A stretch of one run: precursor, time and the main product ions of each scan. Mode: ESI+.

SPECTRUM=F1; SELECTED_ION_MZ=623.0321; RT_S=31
(623.028, 584)
(540.007, 223)
(477.987, 169)
(413.974, 189)
(279.141, 210)
(221.103, 626)
(203.091, 582)
(185.078, 421)
(143.069, 1000)
(127.040, 267)

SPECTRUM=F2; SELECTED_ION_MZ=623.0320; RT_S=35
(623.029, 563)
(540.001, 406)
(477.989, 210)
(393.971, 252)
(279.148, 204)
(221.102, 693)
(203.092, 713)
(144.074, 184)
(143.070, 1000)
(97.027, 300)

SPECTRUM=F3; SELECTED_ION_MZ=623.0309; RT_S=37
(623.033, 352)
(540.009, 335)
(477.988, 204)
(475.994, 181)
(393.971, 189)
(221.102, 546)
(203.091, 316)
(185.082, 216)
(143.070, 1000)
(97.029, 344)

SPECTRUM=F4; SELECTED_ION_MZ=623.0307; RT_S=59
(623.031, 1000)
(540.007, 585)
(478.985, 239)
(477.992, 560)
(457.981, 303)
(413.978, 250)
(393.970, 375)
(331.956, 278)
(221.101, 288)
(143.071, 679)

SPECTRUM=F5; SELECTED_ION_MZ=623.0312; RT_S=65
(623.029, 939)
(558.019, 491)
(540.008, 1000)
(477.992, 514)
(475.992, 708)
(455.991, 734)
(393.970, 856)
(331.951, 287)
(289.944, 360)
(246.922, 296)

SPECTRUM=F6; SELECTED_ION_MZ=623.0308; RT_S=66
(623.028, 951)
(540.006, 1000)
(477.989, 455)
(475.997, 347)
(413.980, 329)
(393.974, 375)
(290.926, 329)
(289.943, 261)
(221.104, 313)
(188.008, 286)

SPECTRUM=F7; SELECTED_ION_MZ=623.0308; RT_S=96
(623.034, 879)
(540.008, 1000)
(477.991, 518)
(475.990, 488)
(415.973, 341)
(413.976, 398)
(393.971, 316)
(351.958, 349)
(329.958, 281)
(316.937, 227)

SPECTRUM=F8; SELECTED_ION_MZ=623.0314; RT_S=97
(623.031, 695)
(558.016, 352)
(540.002, 1000)
(477.989, 270)
(475.992, 275)
(415.974, 341)
(413.980, 478)
(393.969, 324)
(351.959, 230)
(331.956, 262)

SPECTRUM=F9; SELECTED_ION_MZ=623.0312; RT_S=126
(623.029, 1000)
(558.014, 502)
(540.007, 565)
(477.987, 376)
(475.994, 384)
(455.993, 325)
(413.975, 241)
(393.974, 329)
(289.948, 336)
(269.937, 305)

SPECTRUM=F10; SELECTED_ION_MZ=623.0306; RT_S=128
(623.032, 1000)
(540.005, 836)
(477.991, 681)
(457.984, 505)
(455.988, 285)
(413.976, 360)
(393.971, 530)
(373.967, 257)
(351.964, 423)
(289.942, 294)

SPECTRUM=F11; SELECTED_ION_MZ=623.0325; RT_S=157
(623.032, 601)
(558.019, 446)
(540.005, 1000)
(477.984, 529)
(475.994, 359)
(455.987, 333)
(413.981, 337)
(393.971, 589)
(331.954, 333)
(143.069, 221)

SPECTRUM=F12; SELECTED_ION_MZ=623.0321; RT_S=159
(623.031, 765)
(558.020, 351)
(540.003, 1000)
(477.990, 608)
(475.991, 480)
(455.985, 395)
(415.972, 375)
(413.976, 403)
(393.972, 434)
(287.948, 439)

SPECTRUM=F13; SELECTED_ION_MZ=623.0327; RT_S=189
(623.034, 623)
(558.014, 498)
(541.009, 321)
(540.005, 1000)
(477.990, 601)
(475.993, 416)
(457.986, 356)
(413.979, 312)
(393.967, 759)
(269.938, 338)

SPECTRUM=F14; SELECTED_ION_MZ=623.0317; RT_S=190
(623.032, 1000)
(558.015, 358)
(540.007, 655)
(477.986, 420)
(475.992, 301)
(457.987, 331)
(413.976, 533)
(395.963, 328)
(393.968, 582)
(289.941, 356)

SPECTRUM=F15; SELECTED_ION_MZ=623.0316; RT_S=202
(623.033, 726)
(540.003, 1000)
(477.988, 556)
(455.991, 312)
(415.976, 303)
(413.977, 317)
(393.969, 463)
(331.959, 331)
(311.947, 305)
(199.180, 350)

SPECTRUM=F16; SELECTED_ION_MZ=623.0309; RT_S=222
(623.030, 950)
(540.008, 1000)
(477.989, 424)
(475.995, 294)
(455.987, 444)
(415.971, 394)
(393.972, 270)
(351.957, 288)
(287.946, 278)
(245.941, 256)

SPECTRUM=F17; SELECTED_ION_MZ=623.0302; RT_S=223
(623.030, 932)
(558.012, 415)
(541.001, 451)
(540.006, 1000)
(494.005, 312)
(455.981, 442)
(393.968, 864)
(337.152, 323)
(291.949, 442)
(157.065, 362)

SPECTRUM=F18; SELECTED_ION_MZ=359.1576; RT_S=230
(359.157, 1000)
(357.143, 82)
(227.175, 134)
(206.078, 72)
(204.060, 53)
(199.183, 170)
(155.097, 42)
(132.098, 70)

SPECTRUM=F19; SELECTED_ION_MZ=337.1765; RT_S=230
(183.083, 80)
(182.082, 1000)
(165.072, 114)
(164.070, 941)
(154.083, 38)
(137.080, 56)
(136.075, 472)
(126.088, 41)
(124.075, 162)
(96.081, 27)

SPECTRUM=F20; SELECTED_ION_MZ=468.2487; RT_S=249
(468.248, 884)
(346.179, 101)
(345.177, 232)
(344.172, 1000)
(343.166, 195)
(286.166, 116)
(285.160, 638)
(271.143, 190)
(156.076, 135)
(110.071, 171)

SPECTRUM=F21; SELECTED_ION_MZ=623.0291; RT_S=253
(623.029, 779)
(558.015, 225)
(540.006, 1000)
(477.981, 423)
(475.987, 235)
(455.986, 278)
(393.969, 198)
(329.957, 201)
(289.946, 216)
(224.095, 170)

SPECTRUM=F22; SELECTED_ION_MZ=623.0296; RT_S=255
(623.035, 1000)
(558.019, 470)
(540.004, 968)
(477.990, 293)
(455.980, 310)
(413.975, 293)
(393.972, 431)
(371.964, 371)
(331.952, 300)
(311.074, 341)

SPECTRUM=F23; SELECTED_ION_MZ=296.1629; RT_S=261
(296.162, 656)
(286.166, 237)
(285.160, 408)
(283.143, 156)
(211.122, 332)
(164.071, 285)
(136.075, 159)
(126.090, 193)
(125.083, 497)
(124.076, 1000)

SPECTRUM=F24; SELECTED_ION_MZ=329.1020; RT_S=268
(329.102, 1000)
(314.078, 75)
(300.058, 190)
(299.055, 925)
(293.077, 80)
(285.076, 96)
(271.057, 153)
(270.051, 78)
(250.066, 76)
(181.013, 79)

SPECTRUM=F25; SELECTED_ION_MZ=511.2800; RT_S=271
(511.282, 1000)
(427.297, 76)
(414.298, 96)
(277.213, 69)
(203.147, 64)
(145.101, 77)
(137.061, 84)
(130.085, 96)
(119.084, 76)
(91.055, 63)

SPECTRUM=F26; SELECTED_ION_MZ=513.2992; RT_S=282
(513.298, 1000)
(334.206, 52)
(274.109, 51)
(203.182, 41)
(147.115, 64)
(147.078, 56)
(144.103, 169)
(132.011, 54)
(122.105, 46)
(119.087, 43)

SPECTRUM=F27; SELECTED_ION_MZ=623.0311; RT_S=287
(623.034, 949)
(621.325, 283)
(558.013, 481)
(540.005, 1000)
(477.990, 283)
(475.991, 350)
(455.994, 594)
(413.975, 317)
(393.970, 493)
(291.942, 309)

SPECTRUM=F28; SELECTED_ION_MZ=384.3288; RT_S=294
(367.320, 88)
(366.319, 211)
(365.317, 1000)
(359.081, 40)
(348.293, 195)
(243.194, 39)
(223.168, 40)
(194.122, 46)
(145.099, 42)
(138.022, 45)

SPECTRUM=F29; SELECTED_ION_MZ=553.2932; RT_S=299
(553.292, 1000)
(275.130, 100)
(274.114, 52)
(213.162, 51)
(211.155, 59)
(201.164, 80)
(187.146, 54)
(144.101, 123)
(131.084, 55)
(130.084, 87)

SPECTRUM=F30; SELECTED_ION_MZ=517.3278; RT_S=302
(517.328, 1000)
(515.301, 68)
(514.282, 55)
(503.353, 78)
(501.323, 68)
(457.293, 53)
(235.205, 101)
(133.102, 56)
(130.081, 53)

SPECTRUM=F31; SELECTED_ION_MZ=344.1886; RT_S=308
(344.187, 59)
(241.234, 291)
(240.232, 1000)
(187.033, 45)

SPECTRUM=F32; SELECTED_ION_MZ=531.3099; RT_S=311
(531.311, 1000)
(529.261, 98)
(500.237, 91)
(384.221, 71)
(309.204, 149)
(286.183, 75)
(207.179, 138)
(147.119, 65)
(144.102, 77)
(130.049, 102)

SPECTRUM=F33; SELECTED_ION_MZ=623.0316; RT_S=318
(623.029, 1000)
(558.014, 376)
(541.013, 257)
(540.012, 588)
(477.989, 296)
(455.985, 335)
(333.957, 259)
(310.998, 246)
(269.937, 212)
(267.942, 264)

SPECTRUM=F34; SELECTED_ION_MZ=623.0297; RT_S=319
(623.029, 1000)
(540.006, 973)
(477.989, 587)
(475.993, 335)
(457.000, 293)
(455.987, 340)
(413.979, 587)
(393.970, 611)
(248.985, 303)
(232.177, 303)

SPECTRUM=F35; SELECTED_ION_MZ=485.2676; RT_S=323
(485.269, 232)
(427.196, 24)
(426.195, 152)
(324.166, 29)
(175.148, 24)
(164.120, 38)
(163.115, 84)
(162.113, 1000)
(103.038, 33)
(102.091, 26)

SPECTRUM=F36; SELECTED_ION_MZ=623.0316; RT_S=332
(623.034, 876)
(558.014, 521)
(540.006, 1000)
(477.987, 617)
(475.992, 328)
(457.984, 419)
(413.980, 333)
(393.971, 281)
(331.957, 394)
(269.932, 378)

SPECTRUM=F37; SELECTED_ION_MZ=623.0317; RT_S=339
(623.034, 694)
(558.019, 733)
(540.005, 909)
(477.991, 1000)
(475.991, 715)
(455.991, 347)
(393.969, 641)
(351.962, 543)
(331.951, 503)
(290.928, 362)

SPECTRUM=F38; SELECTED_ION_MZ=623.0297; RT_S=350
(623.026, 1000)
(558.015, 334)
(540.006, 806)
(477.992, 908)
(415.966, 438)
(413.972, 292)
(393.970, 472)
(331.949, 214)
(329.967, 224)
(204.970, 366)

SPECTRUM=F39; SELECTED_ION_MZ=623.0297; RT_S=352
(623.031, 943)
(558.027, 298)
(540.004, 1000)
(478.998, 312)
(477.995, 430)
(455.985, 296)
(413.973, 298)
(334.941, 262)
(331.953, 304)
(290.926, 254)

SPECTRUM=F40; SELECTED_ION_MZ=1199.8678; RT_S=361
(810.586, 14)
(809.582, 55)
(808.579, 199)
(807.576, 431)
(434.296, 32)
(433.293, 111)
(417.288, 32)
(416.286, 251)
(415.284, 1000)

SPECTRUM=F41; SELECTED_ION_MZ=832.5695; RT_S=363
(443.313, 59)
(442.283, 35)
(441.281, 238)
(440.278, 1000)
(422.267, 44)
(383.333, 35)
(357.279, 68)
(300.261, 91)
(299.259, 375)
(268.263, 57)

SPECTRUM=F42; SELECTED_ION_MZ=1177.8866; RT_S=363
(787.598, 58)
(786.594, 229)
(785.592, 419)
(376.292, 62)
(375.287, 92)
(359.283, 40)
(358.283, 341)
(357.280, 1000)
(340.270, 33)
(339.269, 89)

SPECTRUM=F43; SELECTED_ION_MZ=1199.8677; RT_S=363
(809.578, 67)
(808.576, 205)
(807.575, 453)
(456.304, 23)
(435.296, 36)
(434.294, 54)
(433.291, 152)
(417.285, 42)
(416.285, 249)
(415.282, 1000)

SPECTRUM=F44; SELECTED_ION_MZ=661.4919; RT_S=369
(661.490, 280)
(365.212, 133)
(364.210, 328)
(363.212, 312)
(362.211, 1000)
(344.202, 224)
(327.173, 71)
(315.189, 69)
(314.192, 79)
(250.245, 70)

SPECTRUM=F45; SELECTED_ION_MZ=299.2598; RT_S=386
(285.296, 78)
(284.295, 1000)
(282.278, 115)
(266.284, 117)
(254.283, 236)
(240.267, 74)
(109.100, 51)
(95.085, 44)

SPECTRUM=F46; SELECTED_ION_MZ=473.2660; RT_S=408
(467.207, 131)
(449.197, 220)
(433.233, 1000)
(415.223, 155)
(382.978, 131)
(364.969, 141)
(313.275, 474)
(308.945, 296)
(195.003, 263)
(120.967, 137)

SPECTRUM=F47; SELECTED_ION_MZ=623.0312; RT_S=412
(623.027, 1000)
(558.015, 362)
(540.003, 862)
(477.989, 359)
(475.994, 380)
(457.988, 315)
(455.982, 393)
(413.980, 323)
(393.968, 318)
(331.950, 456)

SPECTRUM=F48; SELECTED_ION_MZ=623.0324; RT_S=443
(623.037, 1000)
(558.010, 325)
(540.007, 819)
(477.985, 389)
(475.993, 341)
(457.969, 414)
(415.973, 312)
(413.978, 401)
(373.966, 290)
(165.090, 640)

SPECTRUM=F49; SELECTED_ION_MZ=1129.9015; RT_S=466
(755.625, 79)
(754.606, 225)
(753.601, 291)
(735.601, 65)
(360.301, 241)
(359.295, 1000)
(341.287, 156)
(223.171, 86)
(195.135, 108)
(163.147, 65)

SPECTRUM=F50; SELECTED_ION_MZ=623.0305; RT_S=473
(623.030, 787)
(558.020, 490)
(540.007, 1000)
(477.986, 545)
(476.001, 461)
(415.984, 306)
(413.976, 429)
(411.978, 422)
(393.973, 274)
(331.954, 468)

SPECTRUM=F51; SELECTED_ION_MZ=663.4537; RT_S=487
(663.453, 907)
(365.179, 213)
(363.188, 355)
(349.172, 166)
(348.177, 198)
(347.172, 550)
(346.180, 211)
(345.174, 1000)
(343.162, 376)
(327.171, 133)

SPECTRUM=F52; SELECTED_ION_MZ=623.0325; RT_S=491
(623.030, 926)
(558.011, 1000)
(540.006, 807)
(478.970, 389)
(477.990, 674)
(455.987, 596)
(415.969, 385)
(413.974, 674)
(331.952, 404)
(311.946, 378)

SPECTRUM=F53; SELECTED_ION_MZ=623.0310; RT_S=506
(623.033, 520)
(540.008, 376)
(455.993, 251)
(353.957, 233)
(331.955, 198)
(329.955, 296)
(322.243, 633)
(321.241, 1000)
(289.944, 198)
(245.938, 249)

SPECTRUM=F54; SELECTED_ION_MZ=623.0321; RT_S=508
(623.032, 698)
(558.013, 465)
(540.000, 1000)
(455.991, 304)
(414.963, 310)
(393.969, 372)
(331.955, 343)
(322.269, 349)
(267.945, 301)
(247.933, 408)

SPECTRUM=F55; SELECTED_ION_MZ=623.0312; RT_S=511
(623.035, 440)
(620.435, 169)
(540.008, 190)
(477.995, 210)
(413.981, 192)
(393.972, 250)
(323.278, 199)
(322.272, 1000)
(309.239, 219)
(165.090, 218)

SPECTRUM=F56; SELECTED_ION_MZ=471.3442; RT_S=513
(471.344, 1000)
(165.090, 52)

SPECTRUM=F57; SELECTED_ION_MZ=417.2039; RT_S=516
(417.206, 1000)
(399.190, 119)
(345.167, 205)
(344.173, 106)
(343.172, 417)
(327.160, 123)
(325.160, 246)
(299.163, 321)
(297.162, 650)
(145.004, 105)

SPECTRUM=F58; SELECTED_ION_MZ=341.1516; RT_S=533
(341.155, 1000)
(325.147, 74)
(323.139, 135)
(296.148, 67)
(295.148, 262)
(293.130, 66)
(278.232, 71)
(227.085, 70)
(145.007, 99)
(130.990, 69)

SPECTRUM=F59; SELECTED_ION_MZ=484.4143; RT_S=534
(484.414, 1000)
(481.361, 91)
(313.267, 47)
(208.136, 64)
(206.114, 37)
(197.132, 39)
(182.120, 60)

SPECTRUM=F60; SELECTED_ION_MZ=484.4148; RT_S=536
(484.414, 1000)
(481.361, 34)
(469.386, 21)
(313.270, 34)
(222.149, 29)
(209.137, 21)
(208.133, 31)
(197.134, 28)
(196.132, 41)
(166.090, 30)

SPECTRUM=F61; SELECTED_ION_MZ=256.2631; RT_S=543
(256.264, 1000)
(256.231, 46)

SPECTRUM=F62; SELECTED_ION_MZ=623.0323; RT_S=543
(623.032, 940)
(558.020, 404)
(540.010, 1000)
(475.996, 353)
(457.981, 417)
(455.984, 319)
(393.974, 523)
(351.956, 579)
(331.949, 396)
(245.940, 626)

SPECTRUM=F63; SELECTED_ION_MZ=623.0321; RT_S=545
(623.034, 1000)
(558.018, 673)
(540.003, 910)
(475.989, 408)
(455.986, 510)
(415.386, 433)
(413.978, 669)
(393.975, 453)
(331.951, 314)
(247.928, 359)

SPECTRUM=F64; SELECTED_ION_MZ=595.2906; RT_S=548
(595.291, 1000)
(580.268, 171)
(566.254, 52)
(537.275, 93)
(535.269, 304)
(507.260, 75)
(462.241, 60)
(435.259, 58)

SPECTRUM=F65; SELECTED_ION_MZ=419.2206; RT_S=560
(419.222, 647)
(401.211, 108)
(347.184, 128)
(346.186, 283)
(345.188, 380)
(327.176, 173)
(301.177, 229)
(300.185, 180)
(299.180, 1000)
(145.007, 115)

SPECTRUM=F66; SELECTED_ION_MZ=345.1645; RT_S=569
(345.167, 669)
(343.169, 1000)
(325.159, 137)
(299.161, 268)
(298.167, 67)
(297.164, 171)
(215.086, 80)
(163.018, 96)
(149.000, 84)
(145.007, 106)

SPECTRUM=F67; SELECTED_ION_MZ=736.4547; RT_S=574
(736.455, 222)
(734.571, 250)
(309.093, 234)
(308.091, 1000)
(306.279, 189)
(233.059, 159)
(184.073, 781)
(179.049, 508)
(165.091, 437)
(162.023, 192)

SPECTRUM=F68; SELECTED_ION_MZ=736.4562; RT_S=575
(736.456, 106)
(734.569, 172)
(309.093, 149)
(308.092, 1000)
(306.277, 131)
(233.061, 99)
(184.074, 574)
(179.049, 346)
(165.091, 286)
(162.022, 138)

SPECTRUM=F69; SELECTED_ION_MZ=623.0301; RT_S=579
(623.026, 519)
(558.011, 242)
(540.007, 1000)
(475.991, 350)
(455.984, 395)
(415.972, 314)
(393.973, 354)
(353.953, 284)
(311.943, 239)
(125.991, 208)

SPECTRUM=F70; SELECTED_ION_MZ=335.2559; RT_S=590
(335.255, 1000)

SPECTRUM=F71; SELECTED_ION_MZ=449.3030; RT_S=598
(449.301, 1000)
(447.291, 76)
(429.339, 82)
(195.126, 70)
(191.106, 142)
(152.082, 63)
(151.074, 130)

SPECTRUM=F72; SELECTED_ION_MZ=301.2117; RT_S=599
(301.211, 429)
(276.261, 281)
(275.262, 126)
(259.253, 239)
(258.251, 1000)
(257.248, 212)
(240.240, 169)
(239.233, 112)
(124.119, 72)
(103.077, 59)

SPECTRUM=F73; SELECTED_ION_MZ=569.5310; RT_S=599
(569.530, 1000)
(567.339, 79)
(552.526, 52)
(318.257, 55)
(317.249, 65)
(302.217, 53)
(185.129, 84)

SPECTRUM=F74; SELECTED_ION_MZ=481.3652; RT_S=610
(481.365, 1000)
(479.316, 78)
(464.283, 86)
(256.269, 59)
(133.101, 46)

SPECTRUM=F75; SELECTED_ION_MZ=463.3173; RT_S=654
(463.319, 1000)

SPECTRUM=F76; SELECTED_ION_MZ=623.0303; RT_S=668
(623.035, 1000)
(604.609, 441)
(540.008, 653)
(477.990, 817)
(413.984, 309)
(393.976, 254)
(265.274, 246)
(264.269, 648)
(254.953, 332)
(236.238, 375)

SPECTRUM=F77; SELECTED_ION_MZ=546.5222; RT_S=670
(298.344, 1000)

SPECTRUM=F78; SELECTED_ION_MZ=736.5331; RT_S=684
(736.533, 1000)
(734.569, 99)
(573.526, 112)
(572.522, 244)
(555.513, 48)
(554.514, 97)
(482.322, 50)
(300.289, 86)
(282.279, 94)
(184.074, 164)

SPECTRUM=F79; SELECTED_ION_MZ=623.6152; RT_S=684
(622.029, 1000)
(605.609, 129)
(604.603, 715)
(393.969, 140)
(329.957, 126)
(265.270, 356)
(264.269, 718)
(252.270, 136)
(250.253, 232)
(236.236, 319)

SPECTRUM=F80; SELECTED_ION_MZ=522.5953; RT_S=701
(522.594, 1000)
(520.585, 54)
(520.502, 134)
(424.339, 73)
(291.229, 49)
(262.252, 81)

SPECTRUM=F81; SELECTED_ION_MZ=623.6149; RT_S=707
(622.030, 1000)
(605.603, 330)
(604.604, 667)
(586.595, 178)
(283.282, 134)
(282.276, 122)
(265.272, 175)
(264.269, 455)
(254.249, 145)
(236.239, 383)

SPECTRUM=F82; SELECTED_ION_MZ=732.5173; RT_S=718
(732.513, 1000)
(730.486, 52)
(711.530, 51)
(453.273, 62)
(452.276, 83)
(414.306, 55)
(184.077, 83)
(173.130, 42)

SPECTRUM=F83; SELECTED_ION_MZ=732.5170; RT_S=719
(732.516, 1000)
(730.491, 78)
(712.539, 50)
(657.479, 51)
(452.281, 49)
(414.300, 80)
(184.071, 152)
(144.076, 89)

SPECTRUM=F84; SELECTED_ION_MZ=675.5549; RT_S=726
(375.287, 65)
(358.282, 310)
(357.280, 1000)
(339.268, 82)
(321.256, 52)
(284.264, 52)
(283.263, 248)
(265.252, 75)
(247.166, 72)
(175.146, 49)

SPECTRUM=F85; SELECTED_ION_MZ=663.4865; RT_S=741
(663.489, 1000)
(576.458, 98)
(496.266, 64)
(495.264, 62)
(435.292, 48)
(422.269, 60)
(421.270, 102)
(334.236, 97)
(185.054, 57)
(128.031, 98)

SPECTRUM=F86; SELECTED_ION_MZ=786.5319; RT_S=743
(664.440, 31)
(663.461, 30)
(551.316, 43)
(427.316, 34)
(414.310, 31)
(264.263, 41)
(126.093, 45)
(125.083, 142)
(124.087, 1000)
(123.096, 138)

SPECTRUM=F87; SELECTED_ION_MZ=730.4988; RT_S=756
(730.501, 1000)
(713.558, 353)
(712.555, 547)
(452.272, 479)
(430.295, 426)
(355.259, 584)
(337.255, 411)
(335.214, 553)
(145.099, 558)

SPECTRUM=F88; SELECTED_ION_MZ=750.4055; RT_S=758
(750.405, 51)
(713.377, 58)
(712.384, 191)
(711.379, 635)
(710.385, 387)
(709.377, 1000)
(693.345, 53)
(117.091, 95)

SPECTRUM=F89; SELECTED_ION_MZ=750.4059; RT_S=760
(750.405, 44)
(747.595, 54)
(747.487, 53)
(713.386, 47)
(712.379, 240)
(711.379, 512)
(710.383, 529)
(709.378, 1000)
(693.565, 77)
(200.123, 36)

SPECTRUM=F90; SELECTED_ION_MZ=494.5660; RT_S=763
(494.566, 1000)
(224.238, 41)

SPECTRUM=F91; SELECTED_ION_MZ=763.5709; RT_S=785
(763.569, 1000)
(314.277, 44)
(185.045, 40)

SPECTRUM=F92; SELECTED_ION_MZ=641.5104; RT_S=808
(641.510, 1000)
(638.659, 39)
(603.534, 109)
(340.287, 57)
(339.294, 53)

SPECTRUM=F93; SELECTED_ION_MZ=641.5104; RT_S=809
(641.507, 1000)
(639.529, 44)
(358.274, 36)
(357.280, 56)
(340.295, 30)
(339.291, 42)

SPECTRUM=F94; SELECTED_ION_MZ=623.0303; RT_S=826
(623.024, 1000)
(558.011, 440)
(477.988, 392)
(475.998, 360)
(411.982, 376)
(393.966, 312)
(331.953, 796)
(329.956, 324)
(289.938, 412)
(287.943, 376)

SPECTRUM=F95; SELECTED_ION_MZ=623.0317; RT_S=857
(623.032, 623)
(558.015, 418)
(540.007, 1000)
(477.986, 392)
(475.997, 416)
(455.988, 274)
(393.968, 401)
(333.955, 252)
(311.950, 320)
(309.945, 285)

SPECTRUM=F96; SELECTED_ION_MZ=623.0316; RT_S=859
(623.032, 1000)
(558.015, 349)
(540.006, 848)
(477.988, 328)
(475.990, 395)
(413.977, 434)
(393.973, 493)
(351.956, 336)
(331.952, 389)
(311.949, 315)

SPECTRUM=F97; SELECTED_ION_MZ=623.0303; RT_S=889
(623.031, 1000)
(558.012, 425)
(540.006, 926)
(477.988, 433)
(455.977, 302)
(413.978, 274)
(393.965, 531)
(373.962, 289)
(331.952, 454)
(269.935, 270)

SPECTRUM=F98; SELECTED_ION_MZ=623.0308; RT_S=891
(623.028, 1000)
(558.009, 457)
(540.006, 666)
(477.990, 489)
(475.994, 536)
(455.990, 303)
(413.978, 277)
(393.969, 407)
(391.972, 225)
(373.961, 216)

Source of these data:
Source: Homo sapiens
Instrument: maXis
Study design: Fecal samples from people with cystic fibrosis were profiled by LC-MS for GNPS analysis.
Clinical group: cystic fibrosis
Material: feces
Title: CF Fecal study
Accession: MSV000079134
